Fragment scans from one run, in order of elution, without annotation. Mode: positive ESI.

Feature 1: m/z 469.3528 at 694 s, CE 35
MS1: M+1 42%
strong (>30%): 340.2451 354.1362 379.0600 408.9655 423.2124 450.2817 451.1226
medium (5-30%): 219.1695 353.2275 382.1723 405.1309 407.8234 427.7979 452.0184

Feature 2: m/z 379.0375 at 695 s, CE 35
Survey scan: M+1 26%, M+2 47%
strong (>30%): 309.9904 310.9482

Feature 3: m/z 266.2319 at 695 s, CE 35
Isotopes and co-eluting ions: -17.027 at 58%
strong (>30%): 202.0594 237.9837 249.0605 251.1315
medium (5-30%): 119.0524 136.9915 166.0676 220.0993 220.8511 222.1258 225.0382 240.1606 248.1067 250.1167

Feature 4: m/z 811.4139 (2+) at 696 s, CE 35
strong (>30%): 680.2314 736.7361 737.4510
medium (5-30%): 666.4496 680.9280 722.9861 788.4267 793.9474 1065.4392 1066.4321 1164.6611 1165.5991 1221.5786 1222.6021

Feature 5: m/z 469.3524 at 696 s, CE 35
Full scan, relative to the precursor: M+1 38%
strong (>30%): 247.0762 273.2622 296.0956 334.7085 361.1063 394.1345 423.0799 425.7832 450.9497
medium (5-30%): 246.1770 262.9219 268.1615 336.8372 344.0840

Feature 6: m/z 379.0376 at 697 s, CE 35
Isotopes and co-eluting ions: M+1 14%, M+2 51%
strong (>30%): 311.0128
medium (5-30%): 310.0108

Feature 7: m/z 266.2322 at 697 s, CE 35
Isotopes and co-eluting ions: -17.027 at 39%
strong (>30%): 202.0546 237.9773 248.2252
medium (5-30%): 135.9060 138.1136 166.1375 167.1503 192.9798 195.2398 220.1533 223.0501 236.1673 249.1360 251.0262

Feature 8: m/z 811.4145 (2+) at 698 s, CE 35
strong (>30%): 680.4857 736.6708
medium (5-30%): 666.0925 679.8139 722.6746 737.5038 787.9114 788.5560 793.2146 1065.4183 1164.5637 1165.6152 1221.5554 1222.5515

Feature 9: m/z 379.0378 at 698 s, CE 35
strong (>30%): 309.9645 310.9511

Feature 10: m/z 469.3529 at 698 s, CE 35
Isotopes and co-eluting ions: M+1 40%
strong (>30%): 182.0282 239.1667 285.8943 309.3153 340.8994 356.9778 363.7538 371.0312 379.2423 422.2107 423.0262 433.8971 452.2399
medium (5-30%): 451.2025

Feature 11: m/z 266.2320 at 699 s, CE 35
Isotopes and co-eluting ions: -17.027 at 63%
strong (>30%): 202.0295 237.9722 249.1464
medium (5-30%): 166.0890 167.1083 191.9427 210.1678 220.2164 221.0750 222.1332 225.0957 248.2402 250.2390 251.1155

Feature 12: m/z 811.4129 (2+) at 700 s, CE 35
strong (>30%): 680.1507 736.6138
medium (5-30%): 666.5179 681.0253 722.7510 727.9160 737.5024 788.1498 789.0168 793.1814 1065.5403 1066.5273 1164.5967 1165.6958

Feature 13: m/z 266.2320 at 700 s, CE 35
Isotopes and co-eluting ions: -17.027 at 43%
strong (>30%): 202.0807 237.9961 247.9795 249.1337 250.9863
medium (5-30%): 120.0668 166.1591 174.1173 192.0022 220.2255 222.1317 225.1058 236.0742 238.8926

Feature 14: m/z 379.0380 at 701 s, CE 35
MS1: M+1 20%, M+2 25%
strong (>30%): 310.0038 310.9848

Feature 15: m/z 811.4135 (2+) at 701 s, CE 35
strong (>30%): 736.6476
medium (5-30%): 666.0763 679.8173 680.4940 722.7172 727.8172 737.5375 788.1722 789.0170 793.2901 1065.4968 1164.5084 1165.5403 1222.5537

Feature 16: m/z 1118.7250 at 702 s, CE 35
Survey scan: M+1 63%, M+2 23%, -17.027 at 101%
strong (>30%): 1100.7273

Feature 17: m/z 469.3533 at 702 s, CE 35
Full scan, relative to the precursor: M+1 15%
strong (>30%): 318.2166 422.9925 428.2033 432.7111 449.2007 451.1701
medium (5-30%): 312.1355 369.6799 371.1609 376.9256 395.7345 439.3221 439.9741 455.3531

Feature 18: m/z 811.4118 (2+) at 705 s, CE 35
strong (>30%): 680.0573 736.6027
medium (5-30%): 666.0811 680.9769 722.6384 737.4832 788.1793 789.0221 793.2170 1065.4553 1164.5411 1165.5680 1221.5770 1222.6107

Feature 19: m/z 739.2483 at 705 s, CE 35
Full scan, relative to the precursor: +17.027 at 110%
strong (>30%): 557.8738 564.1337 631.7529 711.4156

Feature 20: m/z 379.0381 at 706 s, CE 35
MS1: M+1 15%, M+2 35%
strong (>30%): 309.9275 310.9361

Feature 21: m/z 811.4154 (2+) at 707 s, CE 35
strong (>30%): 680.1501 736.6047
medium (5-30%): 666.5889 681.0444 722.5954 727.6654 737.4639 788.1803 793.4942 1065.5017 1066.4727 1164.5339 1165.5996 1221.5068

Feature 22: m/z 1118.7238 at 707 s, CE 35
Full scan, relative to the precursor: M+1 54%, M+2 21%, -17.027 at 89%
strong (>30%): 909.5303

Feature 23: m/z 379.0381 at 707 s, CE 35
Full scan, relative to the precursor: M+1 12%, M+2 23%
strong (>30%): 310.1157 311.0246

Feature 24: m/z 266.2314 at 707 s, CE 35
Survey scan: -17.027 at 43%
strong (>30%): 201.9897 238.0389 248.0560
medium (5-30%): 165.9628 167.1964 168.0225 191.9297 195.1071 220.1257 222.9395 236.2577 239.0703 249.1595 251.1133

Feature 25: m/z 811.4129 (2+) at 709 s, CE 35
strong (>30%): 680.0817 736.6033
medium (5-30%): 666.5076 680.9995 722.6850 737.4473 787.8795 788.5530 793.1074 801.7500 1065.4480 1164.5562 1165.5597 1221.5795

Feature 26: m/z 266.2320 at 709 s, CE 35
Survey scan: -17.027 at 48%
strong (>30%): 202.0394 238.0441 248.0446 249.1536
medium (5-30%): 165.9913 174.1172 220.1471 222.0320 223.1082 225.0242 236.1075 239.1453 250.1095 250.9873

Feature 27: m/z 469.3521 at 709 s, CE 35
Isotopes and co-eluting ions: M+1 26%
strong (>30%): 322.2194 441.6999 451.2870
medium (5-30%): 296.7072 316.9095 338.2296 351.1815 353.2977 371.0012 376.8784 405.0294 411.7539 425.2921 452.3120

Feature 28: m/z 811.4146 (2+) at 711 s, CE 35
strong (>30%): 680.2189 737.0695
medium (5-30%): 666.3028 681.0500 722.9180 736.3001 788.4391 793.6353 1065.5559 1066.5680 1164.5669 1165.5188 1166.5222 1222.6290

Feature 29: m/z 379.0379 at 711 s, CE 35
strong (>30%): 310.9997
medium (5-30%): 310.0064

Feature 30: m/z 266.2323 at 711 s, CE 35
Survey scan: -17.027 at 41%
strong (>30%): 201.9670 237.8616 248.1110
medium (5-30%): 166.0097 174.0326 199.8999 203.0359 220.0663 222.0554 223.1422 225.0426 236.1719 249.1705 251.0889

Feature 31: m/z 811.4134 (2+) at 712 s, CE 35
strong (>30%): 680.0915 736.6365
medium (5-30%): 665.7659 666.5316 680.9135 722.4126 723.0408 737.5551 787.8189 788.5616 1164.5378 1165.5649 1221.6431 1222.6348

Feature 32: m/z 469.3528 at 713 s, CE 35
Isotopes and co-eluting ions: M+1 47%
strong (>30%): 371.7393 451.1267 451.8015
medium (5-30%): 288.0957 307.8485 335.2065 337.9774 340.2747 351.1735 357.0718 383.4546 397.3883 425.0989 461.3520

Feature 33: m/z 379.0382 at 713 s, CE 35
strong (>30%): 309.9993 310.9625

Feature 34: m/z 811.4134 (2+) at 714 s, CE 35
strong (>30%): 680.1183 736.6152
medium (5-30%): 665.7756 666.5251 680.9875 722.6218 737.4819 788.2001 793.1830 1065.5166 1164.6053 1165.5759 1221.6406 1222.6353

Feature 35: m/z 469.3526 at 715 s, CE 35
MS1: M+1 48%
strong (>30%): 451.3785
medium (5-30%): 235.2150 337.2339 337.9715 350.9430 370.8257 371.7642 383.2100 410.2010 414.6666 441.6668 450.1292 452.0422 459.8436

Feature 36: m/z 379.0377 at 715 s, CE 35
strong (>30%): 310.1357 311.1041

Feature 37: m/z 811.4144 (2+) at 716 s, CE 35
strong (>30%): 680.1525 736.7307
medium (5-30%): 666.1644 680.9559 722.8220 737.4578 788.2023 788.9751 793.9581 1065.4674 1164.5601 1165.5231 1166.5972 1222.6111

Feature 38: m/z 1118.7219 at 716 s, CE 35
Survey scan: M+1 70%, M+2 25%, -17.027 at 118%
strong (>30%): 667.5520

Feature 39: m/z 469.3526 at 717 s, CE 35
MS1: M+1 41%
strong (>30%): 351.0156 371.8138 451.4216
medium (5-30%): 304.9730 307.2086 333.8900 337.1982 396.2290 422.8849 428.2012 452.0885
weak (<5%): 227.2580

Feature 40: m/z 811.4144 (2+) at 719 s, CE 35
strong (>30%): 680.2083 736.2960 737.0372
medium (5-30%): 666.1755 681.1012 722.7343 788.4732 793.8853 1065.4856 1066.5149 1164.5431 1165.5444 1221.6265 1222.6128

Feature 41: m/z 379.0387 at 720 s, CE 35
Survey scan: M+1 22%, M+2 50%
strong (>30%): 309.9795 310.9753

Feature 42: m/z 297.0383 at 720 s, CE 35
strong (>30%): 136.0998 279.0101 281.0834
medium (5-30%): 233.1380 237.1382 240.9090 251.0513 254.9494 255.9161 260.8844 262.0758 269.2071 276.8284 280.0869

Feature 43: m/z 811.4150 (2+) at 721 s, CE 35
strong (>30%): 680.1641 736.2881 737.0350
medium (5-30%): 666.1656 681.0132 722.6780 727.9651 788.3342 793.6542 1066.4934 1164.5712 1165.5466 1221.5833 1222.5916

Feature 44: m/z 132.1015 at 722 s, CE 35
strong (>30%): 86.1309

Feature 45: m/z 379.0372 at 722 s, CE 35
strong (>30%): 309.9997 311.0502

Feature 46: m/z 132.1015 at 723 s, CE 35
strong (>30%): 86.1064

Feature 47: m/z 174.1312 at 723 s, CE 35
strong (>30%): 132.1357 156.1609 157.2009
medium (5-30%): 118.1469 130.1138 133.0853 145.9873 158.1432
weak (<5%): 139.1543 159.1661

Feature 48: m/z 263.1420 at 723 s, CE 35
strong (>30%): 132.1610
medium (5-30%): 86.2342

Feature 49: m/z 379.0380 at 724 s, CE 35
strong (>30%): 310.0614 310.9578

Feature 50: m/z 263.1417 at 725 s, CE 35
strong (>30%): 132.1119
medium (5-30%): 86.1109

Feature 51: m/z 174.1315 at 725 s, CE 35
strong (>30%): 156.0981 157.1258
medium (5-30%): 114.0505 118.1337 130.0107 131.1605 142.1814 154.1214 163.0055

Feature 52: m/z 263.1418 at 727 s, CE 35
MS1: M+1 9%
strong (>30%): 132.1434
medium (5-30%): 86.1147

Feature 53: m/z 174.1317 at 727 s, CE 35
strong (>30%): 156.0593 157.1934
medium (5-30%): 130.1561 133.0603 147.1029 162.0251
weak (<5%): 102.0735

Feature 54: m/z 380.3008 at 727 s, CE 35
strong (>30%): 311.9599
medium (5-30%): 249.0743

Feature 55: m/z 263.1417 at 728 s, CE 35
strong (>30%): 132.1534
medium (5-30%): 86.2212

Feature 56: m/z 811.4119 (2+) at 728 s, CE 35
strong (>30%): 680.1080 736.3287 737.0222 788.1767
medium (5-30%): 666.1754 680.9505 722.6447 793.1364 793.9978 1065.4056 1066.4680 1164.5679 1165.5356 1221.5594

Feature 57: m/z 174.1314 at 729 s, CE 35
strong (>30%): 132.0692 145.9589 156.1549
medium (5-30%): 114.0897 117.8389 130.1131 133.0451 142.1438 160.9671

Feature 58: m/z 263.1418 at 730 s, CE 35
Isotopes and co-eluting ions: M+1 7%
strong (>30%): 132.1507
medium (5-30%): 86.1368

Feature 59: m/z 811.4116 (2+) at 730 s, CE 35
strong (>30%): 680.1287 736.6606
medium (5-30%): 666.1585 681.0023 722.6469 737.5295 788.2474 793.1124 793.9682 1065.5839 1164.5493 1165.5881 1222.5741
weak (<5%): 1066.6326

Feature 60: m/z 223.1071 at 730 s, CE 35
strong (>30%): 207.0466
medium (5-30%): 152.1973 153.0851 177.0465 195.0891 204.9626 209.1636

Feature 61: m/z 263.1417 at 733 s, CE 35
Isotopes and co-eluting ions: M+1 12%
strong (>30%): 132.1315
medium (5-30%): 86.1777

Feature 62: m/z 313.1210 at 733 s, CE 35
strong (>30%): 182.0913

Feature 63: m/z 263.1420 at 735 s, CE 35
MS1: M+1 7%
strong (>30%): 132.1079
medium (5-30%): 86.1600

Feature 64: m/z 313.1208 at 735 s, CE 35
strong (>30%): 182.0854

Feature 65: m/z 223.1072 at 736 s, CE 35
strong (>30%): 207.1466
medium (5-30%): 177.0421 195.0815 205.1274 209.0203
weak (<5%): 153.1617 186.9765

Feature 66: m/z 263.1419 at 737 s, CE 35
strong (>30%): 132.0828
medium (5-30%): 86.1569

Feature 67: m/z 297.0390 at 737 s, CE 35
strong (>30%): 279.0929
medium (5-30%): 136.1675 251.1498 278.0118 280.1025 281.1724
weak (<5%): 261.8395

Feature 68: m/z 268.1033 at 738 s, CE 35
strong (>30%): 136.0813

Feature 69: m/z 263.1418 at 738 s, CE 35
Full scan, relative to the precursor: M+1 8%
strong (>30%): 132.1198

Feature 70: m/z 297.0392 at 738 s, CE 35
strong (>30%): 278.8102 281.1970
medium (5-30%): 227.2552 251.0292 252.1640 254.9797 269.1725 277.2431 280.0395
weak (<5%): 265.3210

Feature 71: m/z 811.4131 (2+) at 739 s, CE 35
strong (>30%): 680.0867 736.5753
medium (5-30%): 665.8458 666.5907 680.9944 722.3509 723.1601 728.0665 737.4470 787.9144 788.5803 801.9810 1164.5571 1165.5881

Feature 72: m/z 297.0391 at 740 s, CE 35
strong (>30%): 279.1606
medium (5-30%): 136.1401 141.1794 237.1254 251.0803 252.2262 256.0993 260.9200 265.2148 277.1204 280.1313 281.0652 287.7559
weak (<5%): 166.1787

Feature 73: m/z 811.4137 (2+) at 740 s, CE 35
strong (>30%): 680.0972 736.3330 737.0101
medium (5-30%): 666.0113 681.0073 722.7126 787.7591 788.5696 793.2864 801.7734 1065.4832 1164.5618 1165.5588 1221.5942

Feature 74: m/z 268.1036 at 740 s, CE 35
strong (>30%): 136.1187

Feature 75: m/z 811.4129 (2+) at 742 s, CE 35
strong (>30%): 680.0786 736.6401
medium (5-30%): 666.1094 680.9912 722.6503 737.5035 787.8239 788.5554 801.7943 1065.4948 1164.5239 1165.5663 1221.6489
weak (<5%): 793.9300

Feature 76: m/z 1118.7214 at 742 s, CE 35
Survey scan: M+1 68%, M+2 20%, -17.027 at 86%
strong (>30%): 1044.8499

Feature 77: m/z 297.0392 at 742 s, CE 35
strong (>30%): 279.0393
medium (5-30%): 136.1375 197.0674 233.2634 236.9413 241.0646 253.1583 254.9616 255.8568 262.1697 269.0546 279.9895 281.0451 288.0270

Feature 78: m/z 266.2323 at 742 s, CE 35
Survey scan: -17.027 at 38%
strong (>30%): 202.0923 236.1764 237.9570 248.1376
medium (5-30%): 166.1193 173.9975 203.0983 210.2060 218.1900 222.1006 230.2514 249.0979 251.2304
weak (<5%): 191.8715

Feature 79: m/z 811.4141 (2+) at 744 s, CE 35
strong (>30%): 680.5480 736.6973
medium (5-30%): 666.1256 679.8353 722.6502 737.5671 788.2504 789.0169 793.1569 1065.4381 1164.4907 1165.5220 1222.6119
weak (<5%): 1221.6387

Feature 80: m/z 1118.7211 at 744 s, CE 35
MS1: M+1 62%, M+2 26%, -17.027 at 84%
strong (>30%): 1060.1638

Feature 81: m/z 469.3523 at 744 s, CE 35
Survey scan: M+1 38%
strong (>30%): 165.1924 259.1591 281.7773 307.1445 335.1633 338.2537 339.8626 351.2218 403.4145 450.7183 453.2159 461.4755
medium (5-30%): 349.0349 434.2641

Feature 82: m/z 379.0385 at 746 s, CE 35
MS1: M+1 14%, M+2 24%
strong (>30%): 309.9774 310.9744

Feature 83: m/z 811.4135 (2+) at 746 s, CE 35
strong (>30%): 680.4872 736.2645 736.9793
medium (5-30%): 666.1721 679.8630 722.9671 788.1318 788.8622 793.1105 793.9820 1065.4503 1066.5031 1164.5618 1165.5872

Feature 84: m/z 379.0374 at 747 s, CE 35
strong (>30%): 310.0092 311.0021

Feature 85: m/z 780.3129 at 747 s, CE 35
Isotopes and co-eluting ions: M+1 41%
strong (>30%): 255.1488 285.0010 306.9992 325.1095 326.7395 456.9472 628.0334
medium (5-30%): 278.8472 364.4187 365.0293 420.2198 458.3751 459.0154 648.8575

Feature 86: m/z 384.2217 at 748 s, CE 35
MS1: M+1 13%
strong (>30%): 132.1286

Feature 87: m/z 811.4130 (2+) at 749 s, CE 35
strong (>30%): 680.1024 736.6531
medium (5-30%): 666.1420 680.9532 722.6385 737.5416 788.1077 793.2171 801.7520 1065.4753 1164.5488 1165.5646 1222.5098
weak (<5%): 1066.4812

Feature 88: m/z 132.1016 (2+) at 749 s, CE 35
strong (>30%): 86.1238

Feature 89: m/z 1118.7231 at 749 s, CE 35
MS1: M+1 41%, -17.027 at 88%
strong (>30%): 1060.4554

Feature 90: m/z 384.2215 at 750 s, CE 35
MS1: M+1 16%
strong (>30%): 132.1249

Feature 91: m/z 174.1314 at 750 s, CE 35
strong (>30%): 154.1475 156.1075 157.1052 163.0945
medium (5-30%): 128.0680 133.1719 142.1575 146.1295
weak (<5%): 118.1566

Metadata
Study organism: Brassica oleracea var. capitata
Mass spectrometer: LTQ-FT (Thermo Fisher Scientific)
Run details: organism: Brassica oleracea var. capitata; cultivar: Teruyoshi; tissue: leaf
Study: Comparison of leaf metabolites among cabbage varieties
